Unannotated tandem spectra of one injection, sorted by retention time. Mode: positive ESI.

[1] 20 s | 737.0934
116.0709 20
622.0291 100
623.0338 14
624.0341 3

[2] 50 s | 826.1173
188.0705 25
205.0978 7
622.0288 100
623.0303 14

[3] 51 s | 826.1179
188.0700 32
189.0735 4
205.0975 9
622.0283 100
623.0331 14

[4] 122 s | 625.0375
455.9874 3
475.9954 4
477.9878 5
540.0067 14
541.0095 5
558.0157 4
622.0288 100
623.0307 34

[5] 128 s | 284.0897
98.9772 4
101.0597 4
106.0715 5
133.1016 6
136.0183 5
160.1027 5
192.0862 5
198.8915 5
209.0839 5
238.0873 100
238.1356 6
239.0689 7
239.0935 17
284.0916 24

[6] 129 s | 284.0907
92.0512 5
160.0384 18
161.0473 5
164.9300 4
184.9876 4
191.0772 4
193.0667 4
193.9899 4
210.0928 4
211.0937 5
220.0735 8
238.0849 100
239.0887 27
284.0938 18

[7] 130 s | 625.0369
331.9531 3
393.9700 3
475.9935 4
477.9916 4
540.0073 14
541.0083 4
558.0151 5
622.0287 100
623.0303 37

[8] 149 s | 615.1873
129.0992 5
169.1263 6
184.0263 6
206.0822 6
245.1021 5
279.0992 10
301.0695 16
302.0668 6
312.0550 6
337.1040 100
338.1096 24
339.1107 6
425.2776 5
507.4591 5

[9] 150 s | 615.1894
144.0666 8
204.0491 6
288.0652 6
301.0698 22
337.1057 100
338.1079 35
360.1570 6
361.0484 6
432.0094 6
447.0932 7
489.5278 6
501.7687 5
502.9203 6
613.2089 6

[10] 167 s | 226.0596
146.0512 7
153.0595 7
154.0651 20
172.0812 11
179.0551 14
181.0752 100
186.1006 6
191.0247 6
198.0862 8
199.0864 76
200.0887 9
203.9315 6
208.0532 8
211.0975 7

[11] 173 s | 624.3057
455.9854 4
475.9959 3
477.9884 6
540.0070 14
558.0156 5
622.0281 100

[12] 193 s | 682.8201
129.1019 11
153.0690 8
214.1180 12
240.1335 14
244.0952 11
258.1431 10
288.0803 19
345.1836 11
359.1251 16
385.1320 15
430.1563 15
494.2307 12
622.0294 100
623.0366 14

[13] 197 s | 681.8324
143.0820 20
171.1106 20
187.0681 22
240.1370 15
242.1488 20
258.1085 17
259.1109 15
278.1555 36
302.1010 28
328.1101 14
355.1199 14
373.1327 21
622.0287 100
678.3428 14

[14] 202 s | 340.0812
172.0378 9
176.0615 7
177.0683 7
195.0941 4
204.0816 32
205.0619 9
205.0859 6
206.0711 5
223.0751 100
224.0759 15
232.0766 19
250.0834 28
267.0666 5
322.0771 5

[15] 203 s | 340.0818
172.0370 9
177.0707 8
194.0956 6
204.0792 19
205.0664 9
205.0832 10
223.0745 100
224.0780 17
232.0746 11
248.0706 5
249.0789 5
250.0874 23
251.0904 13
276.0625 6

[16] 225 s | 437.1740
128.1111 6
234.0767 9
325.0617 6
346.0690 6
348.0866 10
350.0778 7
362.0824 7
366.1022 9
378.0954 100
379.1022 27
380.0958 7
420.1429 29
421.1458 18
437.1749 8

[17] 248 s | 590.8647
150.0178 8
159.0880 11
180.1017 8
206.1273 7
259.0927 7
265.9716 8
343.1664 78
344.1734 100
345.1824 11
386.0717 9
388.2880 7
468.2481 20
469.2579 37
503.1513 7

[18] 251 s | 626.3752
476.9970 3
478.9865 5
540.0058 3
541.0095 12
542.0075 6
559.0184 4
622.0377 6
623.0313 100
624.0367 43

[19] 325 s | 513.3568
139.1110 6
151.1429 5
187.1444 6
216.0183 4
265.1927 8
283.2046 7
305.1387 5
419.3409 6
437.3335 5
440.3108 5
495.3192 5
498.3423 5
511.3269 6
513.3559 100

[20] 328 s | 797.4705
101.0736 7
120.0800 8
129.1010 10
141.0176 8
163.0621 7
175.1449 6
203.1797 8
204.0998 6
405.3453 7
409.1612 100
410.1686 24
423.3610 19
424.3665 6
441.3722 22

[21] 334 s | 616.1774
120.0840 1
185.0387 1
238.0468 1
409.1617 2
478.8968 1
498.1553 2
499.1494 2
556.1727 2
557.1608 35
557.2950 2
558.1636 15
559.1599 3
614.1804 7
616.1759 100

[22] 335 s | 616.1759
498.1559 4
543.1466 2
555.1667 1
556.1745 2
557.1647 46
558.1678 12
559.1660 3
601.1595 1
614.1708 6
616.1749 100

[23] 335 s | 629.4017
91.0547 2
191.1033 2
205.1545 3
247.9311 2
362.1141 2
442.3224 2
458.0843 2
461.7057 2
495.3033 2
542.8881 3
548.2818 2
601.3953 2
622.0362 2
629.3986 100

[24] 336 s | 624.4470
393.9698 3
477.9894 5
540.0065 13
558.0138 4
622.0282 100

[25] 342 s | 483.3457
95.0517 7
151.0758 7
176.0295 7
184.0843 6
225.0908 6
270.1247 7
279.8982 8
280.9549 6
374.9512 7
389.9598 7
427.2127 8
433.3015 7
451.3364 8
483.3441 100

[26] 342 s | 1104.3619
102.0547 8
138.0568 9
139.0518 11
159.0907 14
169.0932 10
230.1092 10
235.1074 8
483.3437 53
484.3455 26
586.2812 11
616.1745 11
644.0110 100
911.3240 9
952.2244 8

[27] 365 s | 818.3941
120.0821 15
130.0652 6
181.0083 9
203.0158 19
241.0295 8
252.1929 6
361.0381 100
362.0347 13
363.0403 8
377.0318 8
741.3360 7
815.4044 8
816.3814 9
818.4008 36

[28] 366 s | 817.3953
95.0917 8
120.0811 13
142.0877 8
169.0963 7
199.0151 8
203.0157 12
215.1828 7
235.1658 7
361.0383 100
362.0591 20
377.0269 7
393.2033 9
815.3907 10
817.3926 82

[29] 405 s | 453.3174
108.0930 4
115.0391 13
187.1470 5
198.1279 3
200.1553 3
219.2182 3
219.9731 4
260.0864 4
308.2078 3
314.1237 4
361.2739 5
416.2222 4
433.2344 4
453.3187 100

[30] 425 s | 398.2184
170.9961 45
174.9904 61
181.0536 22
185.0109 73
187.0058 25
189.0049 100
199.0240 35
203.0195 36
215.0566 28
335.1666 46
337.1834 35
353.1788 27
355.1942 84
356.1984 32

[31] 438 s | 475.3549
93.0727 10
116.0725 13
120.0841 7
122.0954 6
166.1012 7
203.1780 7
217.0896 7
267.8254 7
316.3000 11
317.2961 13
336.9869 7
423.3624 8
432.3694 10
475.3546 100

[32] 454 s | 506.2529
105.0704 100
106.0730 6
111.0469 6
119.0488 21
121.0683 11
129.0524 16
175.1442 6
185.0950 9
249.1153 33
250.1108 8
383.1377 6
402.1711 7
465.3467 15
478.5195 5

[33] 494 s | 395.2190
116.9706 26
134.9955 30
148.9630 34
170.9950 33
173.0101 50
174.9890 75
177.0075 43
181.0512 25
185.0092 40
189.0062 100
191.0054 31
203.0222 30
209.0834 31
367.1969 37

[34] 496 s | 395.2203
143.0001 17
148.9620 28
149.0111 20
161.0115 18
170.9943 42
173.0089 35
174.9905 100
176.9838 26
177.0048 59
187.0125 21
189.0064 58
191.0004 19
191.0221 24
203.0210 27

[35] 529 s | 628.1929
167.0563 20
223.0631 73
224.0626 28
225.0421 33
285.0088 60
299.0627 66
300.0631 16
303.0179 28
355.0694 100
356.0711 25
357.0667 21
359.0291 50
371.1070 22
373.0800 20

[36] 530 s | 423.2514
116.9807 26
142.9994 26
145.0151 21
153.0208 27
158.9947 22
170.9936 22
173.0175 22
174.9905 99
176.9899 22
181.0506 28
189.0038 100
191.0029 21
199.0290 29
203.0244 26

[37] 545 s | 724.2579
184.8907 3
405.1068 3
415.1100 3
627.1620 9
667.1985 11
668.2050 4
669.2186 4
683.0250 3
683.2328 100
684.2332 26
685.2355 61
686.2337 15
701.2509 3

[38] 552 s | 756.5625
118.0908 11
178.8965 7
184.0684 8
196.9968 5
202.9923 5
206.1437 9
223.1270 5
284.8115 7
307.0854 6
355.9276 5
441.2996 6
517.8878 5
678.6319 5
756.5552 100

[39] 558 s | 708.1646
223.0614 14
286.0120 11
287.0009 17
298.0841 8
299.0603 8
333.1701 8
355.0846 12
356.0786 12
357.0718 14
359.0231 12
374.0992 12
447.9622 8
629.4604 9
708.1653 100

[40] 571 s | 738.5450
133.0400 4
184.8926 4
209.0749 4
210.9999 6
233.9488 4
251.0943 4
306.1994 5
332.8330 5
339.7607 4
408.7292 4
430.8995 4
527.2189 4
569.2767 4
738.5493 100

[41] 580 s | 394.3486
134.0975 13
135.1041 2
137.0357 1
174.9929 1
177.1274 1
191.8836 1
193.8840 1
203.0872 1
239.1774 1
252.1884 1
322.2541 26
323.2571 12
366.1007 1
394.3467 100

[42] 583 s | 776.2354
223.0641 20
225.0410 15
285.0110 32
299.0619 44
301.0581 16
341.0193 16
355.0698 100
356.0705 46
357.0664 18
359.0273 70
371.0959 19
372.1012 21
373.0886 29
429.0947 13

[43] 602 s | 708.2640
317.0299 3
433.1179 3
589.2844 3
651.2081 10
652.2083 5
653.2209 4
667.2407 100
668.2425 54
669.2352 56
670.2351 15
671.2209 5
685.2438 9
686.2534 7
687.2429 8

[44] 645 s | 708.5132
439.2046 20
440.2077 4
495.2654 100
496.2667 37
497.2766 5
551.3297 97
552.3309 40
553.3342 5
607.3900 95
608.4000 32
609.4014 6
663.4528 60
664.4557 25
665.4618 5

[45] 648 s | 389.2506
80.9492 6
122.9438 5
124.0897 6
130.0390 5
160.1004 7
161.0149 5
162.0490 7
175.0376 5
239.1049 7
387.2366 12
387.2719 16
389.2493 100

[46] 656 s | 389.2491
117.9603 7
162.0131 5
176.0262 6
238.1296 6
248.0785 6
272.1049 6
283.1618 9
304.2821 6
331.1810 7
387.2354 21
387.2662 45
389.2526 100

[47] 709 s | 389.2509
111.0465 6
137.0922 6
138.9002 6
176.0619 11
223.0359 6
246.9942 6
263.1469 6
266.1647 6
269.0388 6
295.2380 5
323.1759 7
387.2360 22
387.2715 8
389.2471 100

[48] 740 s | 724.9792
582.0141 5
602.0226 5
637.9439 4
681.9516 10
683.9553 19
684.9502 5
685.9505 9
701.9616 100
702.9642 16
703.9619 40
704.9636 6
711.9600 10
713.9620 4
724.9783 4

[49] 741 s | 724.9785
582.0134 7
602.0265 10
637.9570 5
681.9529 12
683.9542 22
684.9489 4
685.9513 8
701.9637 100
702.9636 15
703.9624 45
704.9679 9
711.9670 13
713.9575 7
724.9760 8

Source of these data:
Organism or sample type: Mus musculus
Instrument: impact
Material: caecum tissue
Method: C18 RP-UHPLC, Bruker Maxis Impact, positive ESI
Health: healthy
Extract: methanol-water (1:1)
Project: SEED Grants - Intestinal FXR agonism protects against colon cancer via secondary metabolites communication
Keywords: SEED Grants, Mouse, GNPS, Metabolomics
Accession: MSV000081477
